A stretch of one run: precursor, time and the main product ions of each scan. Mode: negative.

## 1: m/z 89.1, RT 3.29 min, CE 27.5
over 60% | 88.9

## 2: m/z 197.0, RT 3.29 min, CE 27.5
over 60% | 125.0
25 to 60% | 165.0
5 to 25% | 153.1, 154.1, 180.9
up to 5% | 179.1

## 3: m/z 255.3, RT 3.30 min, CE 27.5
over 60% | 211.2
5 to 25% | 74.1, 130.9, 180.2, 210.1, 212.1, 237.1, 255.2
up to 5% | 178.9, 184.1, 191.9, 192.9, 223.1, 236.3

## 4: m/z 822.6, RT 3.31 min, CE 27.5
over 60% | 807.7
25 to 60% | 801.7
5 to 25% | 470.4, 802.5, 808.5
up to 5% | 620.6, 718.4, 741.3, 778.4, 785.4, 793.4, 803.4, 805.1, 809.2

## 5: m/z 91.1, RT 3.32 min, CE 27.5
over 60% | 91.0
5 to 25% | 58.9, 71.0
up to 5% | 88.9

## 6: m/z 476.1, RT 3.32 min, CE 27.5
over 60% | 281.1
up to 5% | 194.1, 282.1

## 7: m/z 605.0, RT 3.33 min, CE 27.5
over 60% | 414.1
5 to 25% | 338.1, 355.0, 412.1, 442.1, 588.2
up to 5% | 546.1, 559.2, 560.3

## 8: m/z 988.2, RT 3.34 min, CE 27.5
over 60% | 966.3
25 to 60% | 967.2
5 to 25% | 956.9, 957.7, 968.9, 969.7
up to 5% | 761.4, 905.4, 977.9

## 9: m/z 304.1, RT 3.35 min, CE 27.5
over 60% | 260.1
up to 5% | 99.1, 184.0, 226.1, 242.0

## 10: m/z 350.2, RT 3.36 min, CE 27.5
over 60% | 263.1
5 to 25% | 211.1, 245.1
up to 5% | 332.2

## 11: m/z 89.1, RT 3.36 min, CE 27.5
over 60% | 88.9
5 to 25% | 87.9

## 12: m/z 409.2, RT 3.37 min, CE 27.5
over 60% | 329.2
5 to 25% | 330.3
up to 5% | 391.1

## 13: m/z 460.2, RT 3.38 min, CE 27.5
over 60% | 281.0
5 to 25% | 282.1
up to 5% | 137.0

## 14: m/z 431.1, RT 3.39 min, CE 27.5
over 60% | 319.2, 349.1, 351.1
25 to 60% | 305.2
5 to 25% | 241.1, 273.1, 275.2, 290.1, 306.3, 317.2, 320.3, 350.1, 352.2, 355.3

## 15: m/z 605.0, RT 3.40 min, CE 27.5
over 60% | 414.2
5 to 25% | 412.0
up to 5% | 588.1

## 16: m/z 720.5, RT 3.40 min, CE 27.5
over 60% | 704.6
25 to 60% | 691.0, 698.8, 700.1, 708.7, 710.6
5 to 25% | 670.6, 676.2, 680.7, 683.6, 689.9, 694.9, 702.9, 706.0

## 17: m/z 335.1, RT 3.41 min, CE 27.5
over 60% | 96.9
5 to 25% | 205.1, 247.2, 290.1, 291.2, 307.0, 317.2
up to 5% | 195.3, 276.3, 292.2, 293.1, 295.0, 308.2, 318.0

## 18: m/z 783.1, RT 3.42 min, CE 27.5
over 60% | 774.1
5 to 25% | 719.4, 765.2, 775.0
up to 5% | 648.4, 720.5, 766.0

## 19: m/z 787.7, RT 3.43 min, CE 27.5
over 60% | 778.6
5 to 25% | 728.4, 769.5, 770.1, 779.5
up to 5% | 729.4

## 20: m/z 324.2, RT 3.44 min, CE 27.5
over 60% | 205.1, 306.2
25 to 60% | 249.2, 262.2
5 to 25% | 206.2, 263.2, 267.2, 280.2, 305.3, 307.2
up to 5% | 250.1, 278.9, 281.3

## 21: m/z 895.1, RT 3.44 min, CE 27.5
over 60% | 865.1, 871.6, 880.0
25 to 60% | 856.2, 870.9
5 to 25% | 833.7, 849.9, 850.6, 862.1, 865.8, 877.5, 881.0
up to 5% | 834.8, 840.9

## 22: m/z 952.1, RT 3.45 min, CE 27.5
over 60% | 928.2
25 to 60% | 913.3, 921.9, 922.6, 936.8, 937.5
5 to 25% | 906.8, 907.5, 914.1, 919.7, 934.3
up to 5% | 918.9, 932.7, 934.9

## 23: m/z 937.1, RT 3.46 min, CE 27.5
over 60% | 906.0
up to 5% | 905.4, 913.3, 914.4

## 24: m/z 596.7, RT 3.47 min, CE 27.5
over 60% | 576.7, 586.4
25 to 60% | 580.6
5 to 25% | 566.5, 570.5
up to 5% | 334.2, 551.9, 556.7, 567.3, 577.8, 587.4

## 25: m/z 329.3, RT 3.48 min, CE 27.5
over 60% | 271.1
25 to 60% | 311.2
5 to 25% | 253.1, 272.2, 312.2
up to 5% | 254.1, 267.2, 285.2

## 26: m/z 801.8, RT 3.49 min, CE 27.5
over 60% | 792.7
5 to 25% | 783.6, 793.7
up to 5% | 724.2, 756.5, 757.4, 784.7

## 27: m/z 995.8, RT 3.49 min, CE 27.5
over 60% | 978.1
25 to 60% | 977.3
5 to 25% | 732.2, 942.1, 955.9, 964.4, 965.3, 969.1, 973.7, 979.2
up to 5% | 943.1, 950.7, 951.8, 985.3

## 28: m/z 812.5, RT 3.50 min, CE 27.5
over 60% | 803.6
5 to 25% | 804.5
up to 5% | 739.6, 740.3, 756.3, 768.8, 777.7, 778.4, 793.9, 794.6

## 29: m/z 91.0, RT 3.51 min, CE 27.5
over 60% | 90.9
5 to 25% | 71.0
up to 5% | 59.0, 89.0

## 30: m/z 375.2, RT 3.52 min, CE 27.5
over 60% | 243.1
5 to 25% | 331.1
up to 5% | 332.2

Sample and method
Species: Rattus norvegicus
Instrument: Thermo Q Exactive Orbitrap
Study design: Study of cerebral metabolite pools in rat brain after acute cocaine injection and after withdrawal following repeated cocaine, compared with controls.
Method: negative mode, reversed phase C18-PFP
Material: brain tissue
This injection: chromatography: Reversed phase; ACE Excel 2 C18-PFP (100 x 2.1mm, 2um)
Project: Cocaine administration and withdrawal
